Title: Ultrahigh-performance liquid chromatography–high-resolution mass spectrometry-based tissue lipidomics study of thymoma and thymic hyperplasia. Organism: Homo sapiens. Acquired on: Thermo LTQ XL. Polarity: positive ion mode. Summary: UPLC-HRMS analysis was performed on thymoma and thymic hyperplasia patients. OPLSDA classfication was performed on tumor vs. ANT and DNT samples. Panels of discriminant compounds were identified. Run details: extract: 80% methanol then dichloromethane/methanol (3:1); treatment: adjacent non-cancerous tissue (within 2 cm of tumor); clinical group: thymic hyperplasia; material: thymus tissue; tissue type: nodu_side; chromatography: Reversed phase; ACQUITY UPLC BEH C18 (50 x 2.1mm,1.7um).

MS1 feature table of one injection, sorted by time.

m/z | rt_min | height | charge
910.795 | 15.17 | 3.2e3 | -
823.721 | 15.17 | 3.2e3 | -
918.799 | 15.19 | 7.3e3 | -
804.685 | 15.19 | 4.6e3 | -
859.724 | 15.19 | 3.0e3 | -
384.373 | 15.20 | 6.6e3 | -
338.334 | 15.20 | 6.6e3 | -
213.005 | 15.20 | 6.0e3 | -
880.713 | 15.20 | 5.6e3 | 1
840.706 | 15.20 | 4.6e3 | -
937.827 | 15.20 | 3.2e3 | -
861.736 | 15.22 | 1.5e4 | -
909.692 | 15.22 | 7.6e3 | -
384.322 | 15.22 | 6.1e3 | -
893.735 | 15.22 | 5.7e3 | -
936.713 | 15.22 | 4.6e3 | -
152.070 | 15.22 | 4.5e3 | -
471.414 | 15.22 | 4.2e3 | -
117.146 | 15.22 | 3.8e3 | -
384.375 | 15.22 | 3.3e3 | -
774.660 | 15.22 | 3.3e3 | -
393.290 | 15.22 | 3.1e3 | -
647.557 | 15.24 | 8.4e3 | 1
428.391 | 15.24 | 5.2e3 | -
892.705 | 15.24 | 4.5e3 | -
876.763 | 15.24 | 4.4e3 | -
962.837 | 15.24 | 4.0e3 | -
182.165 | 15.24 | 4.0e3 | -
933.692 | 15.24 | 3.9e3 | -
748.643 | 15.24 | 3.3e3 | -
163.133 | 15.24 | 3.2e3 | -
940.794 | 15.25 | 2.2e4 | -
642.602 | 15.25 | 2.2e4 | 1
338.324 | 15.25 | 9.8e3 | -
936.823 | 15.25 | 6.7e3 | -
944.821 | 15.25 | 5.7e3 | -
958.805 | 15.25 | 5.7e3 | 1
793.674 | 15.25 | 3.9e3 | -
838.702 | 15.25 | 3.9e3 | -
918.720 | 15.25 | 3.7e3 | -
790.669 | 15.25 | 3.0e3 | -
198.203 | 15.25 | 2.9e3 | -
909.793 | 15.27 | 7.7e3 | -
856.713 | 15.27 | 6.8e3 | -
670.633 | 15.27 | 5.2e3 | -
679.707 | 15.27 | 4.2e3 | 1
773.275 | 15.27 | 3.6e3 | -
212.149 | 15.27 | 3.1e3 | -
864.745 | 15.27 | 3.1e3 | -
634.649 | 15.28 | 4.1e4 | 1
384.338 | 15.28 | 2.0e4 | -
200.155 | 15.28 | 8.5e3 | -
812.651 | 15.28 | 5.5e3 | 1
385.363 | 15.28 | 4.6e3 | -
209.097 | 15.28 | 3.7e3 | -
430.397 | 15.28 | 3.5e3 | -
300.202 | 15.28 | 3.3e3 | -
839.691 | 15.28 | 3.3e3 | -
850.747 | 15.28 | 3.1e3 | -
846.291 | 15.30 | 1.2e4 | 1
736.541 | 15.30 | 3.2e3 | -
715.583 | 15.32 | 2.5e4 | 1
838.748 | 15.32 | 1.6e4 | 1
731.557 | 15.32 | 1.6e4 | 1
741.598 | 15.32 | 1.2e4 | 1
1098.923 | 15.32 | 4.4e3 | -
274.018 | 15.32 | 3.1e3 | -
911.651 | 15.33 | 6.6e3 | 1
895.678 | 15.33 | 6.5e3 | -
846.693 | 15.33 | 6.3e3 | 1
503.976 | 15.33 | 6.2e3 | -
866.765 | 15.33 | 6.0e3 | -
676.660 | 15.33 | 5.0e3 | -
117.138 | 15.33 | 3.1e3 | -
918.752 | 15.35 | 2.3e4 | 1
757.573 | 15.35 | 9.7e3 | 1
848.294 | 15.35 | 5.0e3 | -
808.711 | 15.35 | 4.3e3 | -
224.956 | 15.35 | 4.2e3 | -
760.652 | 15.35 | 4.0e3 | -
237.112 | 15.35 | 3.8e3 | -
118.122 | 15.35 | 3.4e3 | -
171.992 | 15.35 | 3.1e3 | -
712.631 | 15.37 | 2.4e4 | -
836.732 | 15.37 | 1.8e4 | 1
338.330 | 15.37 | 1.3e4 | -
198.283 | 15.37 | 1.2e4 | -
695.701 | 15.37 | 1.1e4 | 1
867.703 | 15.37 | 9.0e3 | -
114.091 | 15.37 | 8.6e3 | -
872.708 | 15.37 | 7.1e3 | 1
848.287 | 15.37 | 5.7e3 | 1
689.567 | 15.37 | 5.7e3 | -
864.706 | 15.37 | 5.1e3 | -
157.133 | 15.37 | 4.9e3 | -
633.635 | 15.37 | 4.8e3 | -
781.673 | 15.37 | 4.7e3 | -
673.629 | 15.37 | 4.1e3 | -
866.719 | 15.37 | 3.7e3 | -
857.729 | 15.37 | 3.7e3 | -
